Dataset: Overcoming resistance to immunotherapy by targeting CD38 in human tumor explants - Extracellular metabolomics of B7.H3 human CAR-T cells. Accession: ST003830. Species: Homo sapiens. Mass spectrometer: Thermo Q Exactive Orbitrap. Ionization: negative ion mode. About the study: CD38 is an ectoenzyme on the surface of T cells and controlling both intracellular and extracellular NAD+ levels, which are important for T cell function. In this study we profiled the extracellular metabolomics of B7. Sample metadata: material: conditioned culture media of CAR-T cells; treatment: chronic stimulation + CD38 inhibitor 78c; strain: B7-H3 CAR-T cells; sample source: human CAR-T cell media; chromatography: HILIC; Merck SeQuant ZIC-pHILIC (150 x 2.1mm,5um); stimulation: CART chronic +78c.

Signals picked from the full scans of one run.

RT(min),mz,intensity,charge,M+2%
1.95,645.268,2.3e6,1,-
1.96,631.252,1.6e6,-,-
1.96,659.283,1.1e6,-,-
1.96,385.074,1.0e6,-,-
1.96,166.040,8.7e5,-,-
1.96,185.118,5.8e5,-,-
1.98,433.016,2.8e6,1,-
1.98,227.038,1.4e6,-,-
1.98,149.009,1.2e6,-,-
1.98,418.077,1.1e6,-,-
1.98,433.047,1.0e6,-,-
1.98,544.178,6.9e5,-,-
1.98,172.142,5.9e5,-,-
1.98,72.277,4.2e5,-,-
1.98,71.991,4.1e5,-,-
2.00,74.005,1.9e6,-,-
2.00,174.038,1.7e6,-,-
2.00,74.245,1.3e6,-,-
2.00,369.068,9.9e5,-,-
2.00,431.067,8.1e5,-,-
2.00,74.356,5.3e5,-,-
2.02,83.274,2.5e6,-,-
2.02,74.246,2.0e6,-,-
2.02,228.126,1.5e6,-,-
2.02,149.043,1.5e6,-,-
2.02,99.986,1.1e6,-,-
2.02,705.148,9.9e5,-,-
2.02,151.039,9.2e5,-,-
2.02,72.999,8.0e5,-,-
2.02,489.252,7.4e5,-,-
2.04,191.976,1.9e6,-,-
2.04,192.031,1.5e6,-,-
2.04,333.053,1.1e6,-,-
2.04,356.076,1.0e6,-,-
2.04,155.107,9.6e5,-,-
2.04,158.028,9.5e5,-,-
2.04,782.408,6.1e5,-,-
2.06,135.945,9.9e5,-,-
2.06,229.017,6.5e5,-,-
2.08,199.006,2.9e6,-,-
2.08,305.096,2.1e6,1,-
2.08,128.017,1.7e6,-,-
2.08,190.033,1.1e6,-,-
2.08,141.092,8.6e5,-,-
2.08,172.007,8.3e5,-,-
2.08,663.193,6.0e5,-,-
2.08,270.025,6.0e5,-,-
2.08,71.248,3.5e5,-,-
2.10,323.106,1.5e6,-,-
2.10,242.175,1.4e6,-,-
2.10,287.085,9.0e5,-,-
2.10,233.092,8.4e5,-,-
2.10,208.043,7.4e5,-,-
2.10,140.071,4.6e5,-,-
2.12,185.097,2.2e6,1,-
2.12,521.104,1.2e6,-,-
2.12,495.126,1.2e6,-,-
2.12,329.093,1.1e6,-,-
2.12,143.071,1.0e6,-,-
2.12,170.073,5.6e5,-,-
2.12,199.170,3.1e5,-,-
2.14,514.283,2.5e6,1,-
2.14,347.243,1.6e6,-,-
2.14,144.111,1.0e6,-,-
2.14,341.280,5.3e5,-,-
2.14,213.022,5.1e5,-,-
2.14,168.103,4.6e5,-,-
2.14,285.206,4.3e5,-,-
2.14,261.106,4.1e5,-,-
2.14,165.103,3.8e5,-,-
2.14,209.129,3.2e5,-,-
2.16,107.050,2.6e6,1,-
2.16,319.075,1.3e6,-,-
2.16,159.102,8.2e5,-,-
2.16,188.006,8.0e5,-,-
2.16,242.012,7.3e5,-,-
2.16,263.627,6.8e5,-,-
2.16,142.100,6.8e5,-,-
2.16,613.154,6.4e5,-,-
2.16,319.227,6.3e5,-,-
2.16,173.118,6.1e5,-,-
2.16,317.212,4.6e5,-,-
2.16,111.045,4.0e5,-,-
2.16,200.986,3.1e5,-,-
2.16,269.211,3.1e5,-,-
2.16,347.161,3.1e5,-,-
2.16,343.088,3.1e5,-,-
2.16,180.030,2.9e5,-,-
2.17,171.102,1.8e6,-,-
2.17,349.086,1.7e6,1,-
2.17,506.159,1.6e6,1,-
2.17,298.943,9.9e5,-,-
2.17,301.121,8.8e5,-,-
2.17,195.113,8.2e5,-,-
2.17,196.097,5.9e5,-,-
2.17,461.142,5.8e5,-,-
2.17,127.076,5.7e5,-,-
2.17,285.125,4.9e5,-,-
2.17,190.050,4.6e5,-,-
2.17,221.154,4.5e5,-,-
2.17,155.086,4.4e5,-,-
2.17,283.191,4.0e5,-,-
2.17,232.624,3.8e5,-,-
2.17,511.102,3.7e5,-,-
2.17,228.160,3.6e5,-,-
2.17,512.268,3.2e5,-,-
2.17,201.113,3.0e5,-,-
2.17,418.041,3.0e5,-,-
2.17,163.076,3.0e5,-,-
2.17,313.119,3.0e5,-,-
2.17,339.084,2.9e5,-,-
2.17,156.103,2.9e5,-,-
2.17,269.111,2.8e5,-,-
2.17,159.084,2.7e5,-,-
2.17,231.033,2.7e5,-,-
2.17,385.223,2.7e5,-,-
2.17,480.144,2.6e5,-,-
2.19,214.108,2.8e6,1,-
2.19,464.301,2.4e6,1,-
2.19,504.147,2.1e6,1,-
2.19,106.041,2.0e6,-,-
2.19,107.036,1.8e6,-,-
2.19,178.087,1.7e6,-,-
2.19,132.056,1.6e6,-,-
2.19,245.129,1.6e6,-,-
2.19,473.203,1.5e6,-,-
2.19,538.131,1.5e6,1,-
2.19,297.134,1.4e6,1,-
2.19,487.121,1.4e6,1,-
2.19,174.056,1.2e6,-,-
2.19,464.185,1.1e6,-,-
2.19,248.092,1.1e6,-,-
2.19,145.052,1.1e6,-,-
2.19,231.589,1.1e6,-,-
2.19,215.092,1.0e6,-,-
2.19,684.219,9.7e5,-,-
2.19,121.052,9.4e5,-,-
2.19,255.630,8.9e5,2,-
2.19,171.067,8.7e5,-,-
2.19,157.087,8.5e5,-,-
2.19,200.092,8.0e5,-,-
2.19,148.051,7.9e5,-,-
2.19,131.036,7.7e5,-,-
2.19,391.124,7.7e5,-,-
2.19,159.067,7.5e5,-,-
2.19,175.062,6.8e5,-,-
2.19,157.052,6.7e5,-,-
2.19,145.087,6.6e5,-,-
2.19,163.062,6.6e5,-,-
2.19,273.170,6.6e5,-,-
2.19,203.558,6.1e5,-,-
2.19,185.027,5.8e5,-,-
2.19,232.924,5.7e5,-,-
2.19,167.071,5.5e5,-,-
2.19,133.052,5.3e5,-,-
2.19,120.056,5.1e5,-,-
2.19,299.107,5.0e5,-,-
2.19,279.080,5.0e5,-,-
2.19,122.036,5.0e5,-,-
2.19,136.051,4.5e5,-,-
2.19,381.210,4.4e5,-,-
2.19,130.041,4.2e5,-,-
2.19,147.067,4.1e5,-,-
2.19,134.036,4.1e5,-,-
2.19,236.038,4.0e5,-,-
2.19,162.067,4.0e5,-,-
2.19,170.118,3.6e5,-,-
2.19,105.045,3.6e5,-,-
2.19,408.123,3.5e5,-,-
2.19,183.102,3.5e5,-,-
2.19,118.041,3.5e5,-,-
2.19,247.108,3.4e5,-,-
2.19,257.175,3.3e5,-,-
2.19,207.041,3.2e5,-,-
2.19,264.984,3.2e5,-,-
2.19,225.617,3.1e5,-,-
2.19,178.051,3.0e5,-,-
2.19,230.012,2.9e5,-,-
2.19,169.087,2.8e5,-,-
2.19,238.108,2.7e5,-,-
2.19,163.051,2.7e5,-,-
2.19,187.062,2.6e5,-,-
2.19,198.078,2.6e5,-,-
2.21,236.092,1.4e6,-,-
2.21,372.100,8.9e5,-,-
2.21,116.079,5.7e5,-,-
2.21,147.056,4.8e5,-,-
2.21,152.108,4.4e5,-,-
2.21,154.022,4.1e5,-,-
2.21,548.146,3.9e5,-,-
2.21,230.639,3.4e5,-,-
2.21,462.285,3.1e5,-,-
2.21,135.045,2.9e5,-,-
2.21,477.117,2.8e5,-,-
2.21,79.957,2.8e5,-,-
2.23,202.108,2.7e6,1,-
2.23,121.040,1.9e6,-,-
2.23,184.098,4.7e5,-,-
2.23,151.984,3.6e5,-,-
2.23,588.177,3.4e5,-,-
2.25,571.150,2.6e5,-,-
2.27,135.050,3.9e5,-,-
2.29,226.017,1.9e6,-,-
2.29,207.012,1.4e6,1,12
2.29,391.081,8.9e5,1,-
2.29,129.059,6.4e5,-,-
2.31,129.050,8.6e5,-,-
2.31,138.056,6.1e5,-,-
2.31,80.965,3.9e5,-,-
2.33,121.040,2.6e6,-,-
2.33,100.985,1.5e6,-,-
2.33,259.033,7.2e5,-,-
2.33,96.969,3.8e5,-,-
2.33,122.967,3.6e5,-,-
2.35,151.051,2.2e6,-,-
2.35,475.110,2.0e6,1,-
2.35,149.035,2.0e6,-,-
2.35,144.045,1.1e6,-,-
2.35,149.060,6.0e5,-,-
2.35,152.035,4.8e5,-,-
2.35,336.976,3.9e5,-,-
2.35,253.046,3.5e5,-,-
2.37,107.061,1.5e6,1,-
2.37,136.053,4.5e5,-,-
2.37,115.003,3.4e5,-,-
2.37,229.022,3.3e5,-,-
2.39,145.014,5.3e5,-,-
2.39,135.061,4.3e5,-,-
2.39,137.108,3.8e5,-,-
2.39,228.931,3.1e5,-,-
2.41,123.045,6.4e5,-,-
2.41,135.051,4.8e5,-,-
2.41,167.046,4.4e5,-,-
2.41,135.052,4.0e5,-,-
2.42,213.963,7.4e5,-,-
2.42,150.043,2.6e5,-,-
2.44,112.985,1.7e6,-,-
2.44,167.119,1.5e6,1,-
2.44,176.071,1.5e6,-,-
2.44,212.092,4.4e5,-,-
2.44,128.071,2.7e5,-,-
2.46,125.024,2.6e6,1,-
2.46,199.007,1.7e6,1,5
2.46,174.056,1.4e6,1,-
2.46,118.904,1.3e6,-,-
2.46,139.051,6.0e5,-,-
2.46,133.040,3.3e5,-,-
2.46,191.082,3.3e5,-,-
2.48,120.901,5.3e5,-,-
2.48,184.025,3.3e5,-,-
2.50,116.907,1.7e6,-,-
2.50,162.894,6.8e5,-,-
2.50,135.060,3.2e5,-,-
2.52,149.001,2.0e6,1,-
2.52,118.904,1.6e6,-,-
2.52,160.897,6.8e5,-,-
2.54,228.033,6.5e5,-,-
2.54,113.024,4.8e5,-,-
2.54,136.053,4.0e5,-,-
2.54,151.040,3.3e5,-,-
2.54,137.024,3.1e5,-,-
2.56,138.019,2.7e5,-,-
2.58,171.012,2.2e6,1,4
2.60,182.082,4.0e5,-,-
2.60,74.991,3.8e5,-,-
2.60,227.997,3.0e5,-,-
2.62,241.073,5.6e5,-,-
2.62,206.082,3.9e5,-,-
2.62,92.021,3.1e5,-,-
2.64,335.222,3.1e5,1,-
2.69,129.019,1.7e6,-,-
2.69,131.071,1.0e6,1,-
2.69,74.025,7.3e5,-,-
2.69,165.055,6.8e5,-,-
2.69,239.019,6.2e5,-,-
2.69,83.014,6.0e5,-,-
2.69,172.098,3.1e5,-,-
2.69,197.009,2.7e5,-,-
2.71,194.905,9.0e5,-,-
2.71,393.041,3.5e5,1,-
2.71,192.075,2.7e5,-,-
2.71,179.046,2.7e5,-,-
2.75,214.048,4.5e5,-,-
2.75,209.093,3.7e5,-,-
2.77,154.998,8.6e5,1,-
2.77,321.091,4.6e5,-,-
2.81,139.007,1.9e6,-,-
2.81,220.064,7.2e5,-,-
2.83,154.051,1.5e6,1,-
2.83,232.924,1.1e6,-,-
2.83,109.040,8.2e5,-,-
2.83,204.051,2.8e5,-,-
2.83,370.869,2.6e5,-,-
2.85,226.017,2.0e6,-,-
2.85,242.012,1.3e6,1,-
2.85,217.035,5.4e5,-,-
2.85,454.089,2.8e5,-,-
2.85,127.040,2.7e5,-,-
2.87,158.082,2.0e6,-,-
2.87,144.030,1.2e6,-,-
2.89,128.035,1.9e6,1,-
2.89,105.019,7.9e5,-,-
2.89,154.947,6.7e5,-,-
2.89,84.009,6.5e5,-,-
2.89,136.040,6.1e5,-,-
2.89,241.119,3.1e5,-,-
2.91,109.029,7.9e5,-,-
2.93,194.049,3.1e5,-,-
2.93,141.996,2.7e5,-,-
2.95,153.067,9.2e5,-,-
2.95,128.017,7.5e5,-,-
2.95,83.991,4.5e5,-,-
2.97,100.040,2.0e6,-,-
2.97,181.061,8.0e5,-,-
2.97,209.045,7.8e5,1,-
2.97,116.035,5.5e5,-,-
2.97,223.072,5.5e5,-,-
2.97,225.051,5.4e5,-,-
2.97,198.954,5.3e5,-,-
2.97,145.052,5.3e5,-,-
2.97,131.036,5.2e5,-,-
2.97,87.009,5.2e5,-,-
2.97,132.056,4.6e5,-,-
2.97,137.035,3.6e5,-,-
2.97,225.040,3.1e5,-,-
2.97,203.083,2.9e5,-,-
2.97,157.052,2.9e5,-,-
2.97,247.045,2.7e5,-,-
2.97,249.087,2.7e5,-,-
2.98,241.083,4.9e5,-,-
2.98,156.066,4.6e5,-,-
2.98,122.036,3.2e5,-,-
2.98,163.062,3.0e5,-,-
2.98,148.051,2.9e5,-,-
3.00,144.045,7.2e5,-,-
3.00,178.057,3.2e5,-,-
3.00,158.925,2.6e5,-,-
3.02,123.056,2.1e6,-,-
3.02,423.123,1.9e6,1,-
3.02,125.035,1.0e6,-,-
3.02,188.092,9.4e5,1,-
3.02,209.056,7.9e5,-,-
3.02,200.032,7.1e5,1,-
3.02,172.025,4.6e5,-,-
3.02,190.054,3.4e5,-,-
3.02,91.055,2.9e5,-,-
3.04,211.057,6.4e5,-,-
3.04,195.041,4.9e5,-,-
3.04,162.960,4.0e5,-,-
3.04,203.001,3.7e5,-,-
3.04,247.028,2.9e5,-,-
3.06,258.007,4.6e5,-,-
3.06,345.145,3.8e5,-,-
3.06,293.106,3.2e5,1,-
3.06,135.064,3.2e5,-,-
3.08,357.061,4.6e5,1,-
3.08,178.027,3.8e5,-,-
3.08,257.077,2.7e5,-,-
3.10,188.035,9.7e5,1,-
3.10,165.019,3.5e5,-,-
3.10,149.027,3.1e5,-,-
3.12,117.055,1.8e6,-,-
3.12,165.078,7.2e5,-,-
3.12,205.035,4.6e5,-,-
3.12,186.040,3.9e5,-,-
3.14,328.151,1.4e6,1,-
3.14,353.228,3.3e5,-,-
3.14,79.957,2.7e5,-,-
3.14,354.070,2.7e5,-,-
3.16,95.025,3.1e5,-,-
3.18,176.038,1.5e6,-,-
3.18,95.061,8.6e5,-,-
3.18,161.045,6.8e5,-,-
3.18,777.182,6.4e5,1,-
3.18,391.005,6.3e5,-,-
3.18,526.185,3.6e5,1,-
3.18,365.081,3.4e5,-,-
3.18,245.092,3.3e5,-,-
3.20,729.088,2.7e6,1,13
3.20,154.014,7.0e5,-,-
3.20,682.210,7.0e5,1,-
3.20,415.023,6.6e5,1,-
3.20,88.264,5.9e5,-,-
3.20,803.176,5.1e5,1,-
3.20,707.107,3.1e5,1,-
3.22,83.014,1.2e6,-,-
3.22,177.018,4.2e5,-,-
3.22,648.999,3.7e5,1,-
3.22,565.121,2.6e5,-,-
3.23,705.160,1.3e6,1,15
3.23,353.019,7.6e5,-,-
3.23,352.980,2.8e5,-,-
3.25,198.040,7.7e5,-,-
3.25,285.025,2.8e5,-,-
3.25,214.035,2.6e5,-,-
3.27,83.014,1.8e6,-,-
3.29,210.088,6.4e5,1,-
3.29,226.017,3.1e5,-,-
3.31,298.913,2.8e5,-,-
3.33,242.012,6.7e5,1,-
